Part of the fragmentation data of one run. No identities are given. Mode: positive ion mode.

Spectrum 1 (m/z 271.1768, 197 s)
1. x=84.0874 y=19
2. x=107.0544 y=100
3. x=108.0584 y=7
4. x=112.1173 y=38
5. x=113.0763 y=10
6. x=121.0695 y=11
7. x=129.1433 y=6
8. x=135.0488 y=17
9. x=148.0564 y=9
10. x=149.0645 y=6
11. x=150.0722 y=50
12. x=151.0778 y=9
13. x=155.1226 y=47
14. x=163.0802 y=20
15. x=165.0953 y=22
16. x=191.0748 y=39
17. x=206.1217 y=11
18. x=223.0320 y=7

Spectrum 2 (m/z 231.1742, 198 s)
1. x=70.0725 y=4
2. x=72.0871 y=100
3. x=73.0907 y=6
4. x=84.0879 y=10
5. x=86.1028 y=42
6. x=93.0766 y=3
7. x=107.0570 y=3
8. x=121.0694 y=3
9. x=122.1007 y=4
10. x=123.0473 y=4
11. x=132.1071 y=12
12. x=145.0547 y=5
13. x=149.0654 y=3
14. x=155.1241 y=6
15. x=159.0934 y=5
16. x=196.1369 y=6
17. x=202.0215 y=4
18. x=207.0566 y=4

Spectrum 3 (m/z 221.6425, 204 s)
1. x=72.0870 y=3
2. x=100.0808 y=2
3. x=105.0497 y=3
4. x=107.0542 y=76
5. x=108.0574 y=7
6. x=116.0546 y=10
7. x=121.0691 y=5
8. x=134.0651 y=15
9. x=144.0490 y=22
10. x=148.0440 y=8
11. x=149.0637 y=3
12. x=162.0594 y=100
13. x=163.0627 y=9
14. x=206.1215 y=19

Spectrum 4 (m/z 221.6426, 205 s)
1. x=105.0502 y=3
2. x=107.0540 y=58
3. x=108.0573 y=5
4. x=116.0543 y=11
5. x=121.0698 y=4
6. x=134.0648 y=11
7. x=144.0489 y=20
8. x=148.0432 y=8
9. x=162.0593 y=100
10. x=163.0629 y=9
11. x=206.1211 y=15
12. x=207.1245 y=2

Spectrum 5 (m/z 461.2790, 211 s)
1. x=72.0861 y=19
2. x=86.1018 y=100
3. x=120.0857 y=56
4. x=136.0798 y=84
5. x=150.0623 y=22
6. x=159.0948 y=22
7. x=171.1528 y=22
8. x=173.1323 y=44
9. x=185.1685 y=90
10. x=200.1428 y=24
11. x=201.1271 y=35
12. x=213.1640 y=48
13. x=215.1443 y=41
14. x=229.1243 y=22
15. x=229.1555 y=20
16. x=249.1311 y=22
17. x=263.1435 y=24
18. x=459.2245 y=24

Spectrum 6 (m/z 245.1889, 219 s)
1. x=69.0768 y=7
2. x=81.0758 y=5
3. x=84.0867 y=4
4. x=86.1020 y=100
5. x=87.1067 y=5
6. x=93.0753 y=7
7. x=95.0899 y=5
8. x=107.0546 y=5
9. x=107.0905 y=15
10. x=109.1058 y=9
11. x=110.0764 y=5
12. x=119.0909 y=4
13. x=121.1062 y=11
14. x=132.1062 y=5
15. x=135.1209 y=4
16. x=137.0635 y=4
17. x=153.0966 y=4
18. x=163.1519 y=11

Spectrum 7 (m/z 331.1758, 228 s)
1. x=86.1016 y=3
2. x=91.0601 y=3
3. x=110.0764 y=6
4. x=120.0847 y=3
5. x=130.0692 y=3
6. x=137.1014 y=3
7. x=147.1196 y=3
8. x=157.1056 y=3
9. x=171.1195 y=3
10. x=211.1550 y=3
11. x=241.1980 y=4
12. x=251.1834 y=2
13. x=259.1548 y=100
14. x=259.2102 y=3
15. x=260.1582 y=11
16. x=269.1921 y=9
17. x=287.2052 y=7
18. x=331.1752 y=96

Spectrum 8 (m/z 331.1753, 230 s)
1. x=84.0869 y=4
2. x=86.1019 y=10
3. x=91.0603 y=4
4. x=107.0549 y=4
5. x=110.0750 y=7
6. x=120.0853 y=7
7. x=130.0676 y=4
8. x=137.1016 y=4
9. x=147.1207 y=6
10. x=159.0954 y=4
11. x=159.1226 y=4
12. x=225.0930 y=5
13. x=259.1549 y=96
14. x=260.1563 y=8
15. x=269.1957 y=6
16. x=273.1695 y=4
17. x=287.2057 y=6
18. x=331.1754 y=100

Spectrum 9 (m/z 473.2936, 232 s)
1. x=70.0713 y=21
2. x=86.1020 y=84
3. x=116.0759 y=40
4. x=120.0861 y=63
5. x=141.1067 y=23
6. x=155.1227 y=25
7. x=183.1179 y=25
8. x=187.1484 y=65
9. x=199.1847 y=20
10. x=200.1440 y=100
11. x=201.1284 y=31
12. x=206.1201 y=23
13. x=215.1436 y=34
14. x=217.1405 y=16
15. x=228.1389 y=25
16. x=229.1211 y=23
17. x=229.1598 y=48
18. x=263.1424 y=44

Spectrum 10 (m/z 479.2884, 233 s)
1. x=72.0876 y=9
2. x=85.0350 y=7
3. x=86.1024 y=18
4. x=116.0755 y=36
5. x=120.0857 y=100
6. x=121.0889 y=8
7. x=126.0268 y=12
8. x=173.1326 y=29
9. x=183.1182 y=9
10. x=187.1484 y=86
11. x=188.1513 y=11
12. x=201.1277 y=12
13. x=215.1430 y=24
14. x=221.1323 y=26
15. x=233.1683 y=13
16. x=263.1429 y=32
17. x=279.1743 y=21
18. x=356.2453 y=23

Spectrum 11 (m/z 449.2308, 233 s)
1. x=86.1022 y=43
2. x=110.0752 y=15
3. x=120.0853 y=45
4. x=130.0700 y=35
5. x=132.0859 y=18
6. x=136.0815 y=21
7. x=141.1070 y=18
8. x=143.1232 y=26
9. x=157.1393 y=20
10. x=159.0961 y=75
11. x=170.0628 y=33
12. x=180.1072 y=21
13. x=187.0901 y=24
14. x=200.1480 y=15
15. x=255.1505 y=17
16. x=272.1796 y=40
17. x=377.2175 y=100
18. x=378.2182 y=25

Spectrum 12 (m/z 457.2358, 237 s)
1. x=86.1022 y=48
2. x=110.0749 y=18
3. x=120.0858 y=20
4. x=126.0962 y=21
5. x=136.0794 y=16
6. x=144.1062 y=18
7. x=173.1325 y=16
8. x=183.1531 y=23
9. x=187.1474 y=19
10. x=199.1843 y=27
11. x=206.1227 y=76
12. x=211.1473 y=15
13. x=229.1582 y=100
14. x=251.1431 y=43
15. x=291.1762 y=16
16. x=292.1562 y=20
17. x=309.1837 y=35
18. x=343.0845 y=22

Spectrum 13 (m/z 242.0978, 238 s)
1. x=94.0470 y=7
2. x=122.0413 y=19
3. x=137.0642 y=100
4. x=138.0680 y=10
5. x=150.0721 y=7
6. x=160.9960 y=24
7. x=174.0474 y=4
8. x=179.0057 y=37
9. x=187.0780 y=5
10. x=193.0205 y=5
11. x=197.0159 y=39
12. x=198.0209 y=5
13. x=211.0320 y=4
14. x=211.0804 y=8
15. x=215.0269 y=18
16. x=229.0889 y=11
17. x=238.0194 y=6
18. x=242.0982 y=4

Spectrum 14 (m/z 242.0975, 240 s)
1. x=94.0456 y=6
2. x=107.0554 y=5
3. x=122.0406 y=12
4. x=137.0642 y=100
5. x=138.0668 y=10
6. x=150.0708 y=5
7. x=160.9953 y=33
8. x=161.9992 y=5
9. x=179.0060 y=40
10. x=187.0779 y=6
11. x=193.0193 y=5
12. x=197.0160 y=39
13. x=198.0208 y=5
14. x=211.0323 y=5
15. x=211.0766 y=8
16. x=215.0267 y=22
17. x=229.0875 y=10
18. x=238.0200 y=5

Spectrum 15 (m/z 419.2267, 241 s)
1. x=72.0863 y=3
2. x=86.1014 y=4
3. x=116.0747 y=3
4. x=120.0859 y=6
5. x=130.0704 y=6
6. x=132.0847 y=3
7. x=159.0964 y=17
8. x=167.0732 y=5
9. x=170.0633 y=5
10. x=186.1308 y=4
11. x=187.0915 y=5
12. x=241.1365 y=6
13. x=258.1653 y=8
14. x=289.1627 y=3
15. x=347.2064 y=100
16. x=348.2102 y=18
17. x=349.2156 y=4
18. x=419.2269 y=96

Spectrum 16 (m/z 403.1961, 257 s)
1. x=86.1024 y=4
2. x=110.0786 y=3
3. x=120.0864 y=5
4. x=144.0894 y=3
5. x=145.1055 y=3
6. x=147.0519 y=3
7. x=213.1658 y=3
8. x=273.1342 y=4
9. x=273.1700 y=7
10. x=331.1756 y=100
11. x=332.1790 y=21
12. x=345.1953 y=10
13. x=348.2943 y=4
14. x=357.1665 y=4
15. x=365.3195 y=4
16. x=401.2353 y=4
17. x=401.2878 y=4
18. x=403.1956 y=91

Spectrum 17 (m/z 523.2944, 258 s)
1. x=70.0714 y=16
2. x=86.1023 y=18
3. x=110.0770 y=9
4. x=116.0747 y=8
5. x=120.0857 y=72
6. x=159.0951 y=27
7. x=175.0893 y=21
8. x=211.1475 y=10
9. x=229.1579 y=29
10. x=233.1692 y=24
11. x=234.1711 y=11
12. x=261.1655 y=11
13. x=263.1420 y=100
14. x=264.1461 y=30
15. x=306.1640 y=15
16. x=500.2184 y=11
17. x=521.3099 y=11
18. x=523.2970 y=11

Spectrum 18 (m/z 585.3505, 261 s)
1. x=86.1026 y=15
2. x=120.0854 y=12
3. x=137.0651 y=22
4. x=157.1020 y=66
5. x=169.1382 y=22
6. x=175.1233 y=20
7. x=185.0970 y=50
8. x=229.1593 y=15
9. x=271.1780 y=12
10. x=284.1628 y=16
11. x=297.1477 y=11
12. x=312.1590 y=25
13. x=343.1693 y=100
14. x=399.1892 y=31
15. x=498.2551 y=11
16. x=559.3571 y=34
17. x=560.3613 y=12
18. x=585.3491 y=17

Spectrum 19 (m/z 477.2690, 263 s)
1. x=110.0759 y=3
2. x=120.0859 y=5
3. x=126.0254 y=2
4. x=180.1087 y=2
5. x=187.1480 y=2
6. x=229.0813 y=2
7. x=333.1774 y=6
8. x=347.1979 y=2
9. x=351.1862 y=10
10. x=369.1979 y=6
11. x=370.1960 y=3
12. x=405.2482 y=76
13. x=406.2528 y=12
14. x=407.2529 y=3
15. x=433.1605 y=3
16. x=451.1680 y=4
17. x=475.2642 y=2
18. x=477.2694 y=100

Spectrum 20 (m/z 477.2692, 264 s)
1. x=116.0769 y=5
2. x=120.0856 y=10
3. x=156.0813 y=5
4. x=187.1482 y=5
5. x=215.1393 y=4
6. x=271.1258 y=4
7. x=287.1199 y=4
8. x=333.1763 y=8
9. x=351.1857 y=13
10. x=352.1853 y=4
11. x=369.1973 y=11
12. x=405.2497 y=82
13. x=406.2524 y=20
14. x=433.1582 y=4
15. x=475.2297 y=4
16. x=475.2768 y=5
17. x=475.3298 y=4
18. x=477.2695 y=100

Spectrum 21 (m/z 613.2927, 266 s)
1. x=120.0861 y=23
2. x=136.0800 y=27
3. x=148.0088 y=18
4. x=207.1170 y=29
5. x=210.0800 y=20
6. x=263.1428 y=28
7. x=337.2562 y=26
8. x=343.1672 y=28
9. x=365.1491 y=75
10. x=366.1568 y=24
11. x=462.2691 y=100
12. x=463.2698 y=23
13. x=484.2549 y=19
14. x=502.2633 y=24
15. x=520.2692 y=24
16. x=536.2396 y=50
17. x=591.3203 y=18
18. x=613.3004 y=83

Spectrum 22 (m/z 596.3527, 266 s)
1. x=126.0273 y=2
2. x=319.2451 y=2
3. x=337.2558 y=6
4. x=343.1680 y=46
5. x=344.1749 y=100
6. x=345.1780 y=34
7. x=346.1817 y=4
8. x=462.2690 y=12
9. x=463.2718 y=4
10. x=468.2512 y=20
11. x=469.2570 y=18
12. x=470.2652 y=15
13. x=471.2679 y=3
14. x=593.3338 y=32
15. x=594.3369 y=16
16. x=596.3506 y=3

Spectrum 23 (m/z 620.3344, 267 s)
1. x=148.0082 y=30
2. x=206.1214 y=100
3. x=207.1231 y=18
4. x=277.1945 y=74
5. x=278.1960 y=15
6. x=307.2058 y=10
7. x=395.2578 y=19
8. x=454.2724 y=76
9. x=455.2672 y=29
10. x=466.2351 y=21
11. x=472.2827 y=54
12. x=473.2843 y=21
13. x=484.2492 y=36
14. x=502.2605 y=26
15. x=503.2647 y=10
16. x=520.2711 y=39
17. x=521.2755 y=12
18. x=620.3361 y=27

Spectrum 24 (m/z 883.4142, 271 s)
1. x=137.0649 y=4
2. x=250.1464 y=10
3. x=267.1724 y=5
4. x=298.1116 y=4
5. x=315.1370 y=12
6. x=323.0946 y=71
7. x=324.0984 y=13
8. x=422.1633 y=14
9. x=439.1885 y=49
10. x=440.1903 y=13
11. x=493.1996 y=9
12. x=589.2556 y=20
13. x=590.2598 y=7
14. x=615.2354 y=4
15. x=617.2508 y=100
16. x=618.2545 y=42
17. x=619.2574 y=9
18. x=883.4156 y=10

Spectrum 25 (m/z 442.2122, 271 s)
1. x=86.1025 y=11
2. x=137.0654 y=100
3. x=145.0328 y=18
4. x=145.1052 y=11
5. x=177.0597 y=60
6. x=178.0634 y=11
7. x=201.0580 y=19
8. x=206.1213 y=10
9. x=250.1457 y=49
10. x=267.1733 y=17
11. x=291.0650 y=11
12. x=323.0952 y=53
13. x=324.0948 y=11
14. x=375.2361 y=22
15. x=422.1649 y=20
16. x=439.1880 y=33
17. x=439.3226 y=13
18. x=440.2702 y=11

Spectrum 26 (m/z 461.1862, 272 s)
1. x=120.0843 y=9
2. x=130.0558 y=17
3. x=133.1060 y=8
4. x=136.0687 y=10
5. x=137.0643 y=21
6. x=148.0655 y=10
7. x=228.0509 y=9
8. x=304.1923 y=8
9. x=328.1036 y=7
10. x=364.1430 y=16
11. x=372.1547 y=18
12. x=373.1521 y=14
13. x=384.1560 y=9
14. x=393.1573 y=8
15. x=418.2713 y=8
16. x=459.2406 y=11
17. x=459.2865 y=23
18. x=461.1854 y=100

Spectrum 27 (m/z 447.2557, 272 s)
1. x=110.0766 y=9
2. x=124.0792 y=4
3. x=134.0325 y=9
4. x=136.0682 y=5
5. x=137.0635 y=6
6. x=140.1114 y=4
7. x=147.1228 y=5
8. x=156.0811 y=8
9. x=223.1378 y=4
10. x=279.2347 y=4
11. x=293.2132 y=7
12. x=324.1501 y=4
13. x=333.1750 y=4
14. x=369.2012 y=6
15. x=375.2378 y=99
16. x=376.2410 y=22
17. x=445.2630 y=5
18. x=447.2598 y=100

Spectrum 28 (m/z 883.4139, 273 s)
1. x=267.1733 y=7
2. x=298.1107 y=9
3. x=315.1377 y=21
4. x=316.1396 y=7
5. x=323.0950 y=72
6. x=324.0984 y=11
7. x=422.1609 y=16
8. x=439.1885 y=59
9. x=440.1920 y=18
10. x=493.1964 y=12
11. x=494.2015 y=7
12. x=589.2579 y=19
13. x=590.2572 y=8
14. x=615.2389 y=7
15. x=617.2508 y=100
16. x=618.2559 y=44
17. x=619.2593 y=10
18. x=883.4146 y=13

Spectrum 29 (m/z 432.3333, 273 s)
1. x=118.0917 y=100
2. x=119.0930 y=6
3. x=120.0700 y=11
4. x=120.0846 y=13
5. x=124.0465 y=6
6. x=125.1021 y=7
7. x=135.1212 y=6
8. x=137.0650 y=6
9. x=146.0320 y=7
10. x=155.0939 y=6
11. x=155.1160 y=5
12. x=204.1090 y=6
13. x=247.0900 y=6
14. x=293.2119 y=7
15. x=333.1735 y=7
16. x=345.1416 y=5
17. x=351.1879 y=5
18. x=432.3351 y=11

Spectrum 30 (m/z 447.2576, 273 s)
1. x=81.0759 y=3
2. x=95.0895 y=3
3. x=110.0755 y=8
4. x=120.0872 y=3
5. x=134.0312 y=3
6. x=136.0686 y=3
7. x=137.0640 y=4
8. x=156.0809 y=4
9. x=223.1361 y=3
10. x=293.2146 y=3
11. x=333.1766 y=3
12. x=351.1865 y=4
13. x=369.1952 y=3
14. x=375.2382 y=100
15. x=376.2414 y=23
16. x=377.2438 y=4
17. x=445.2575 y=5
18. x=447.2592 y=92

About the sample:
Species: Mus musculus
Mass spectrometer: impact
Sample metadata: latitude and longitude as deposited: 32.84 N, 117.26 W; material: feces; treatment: uninfected control; time: day 28 post-infection; infection phase: post; health: healthy; extract: 50% methanol; method: LC-MS C18 positive ESI, maXis Impact
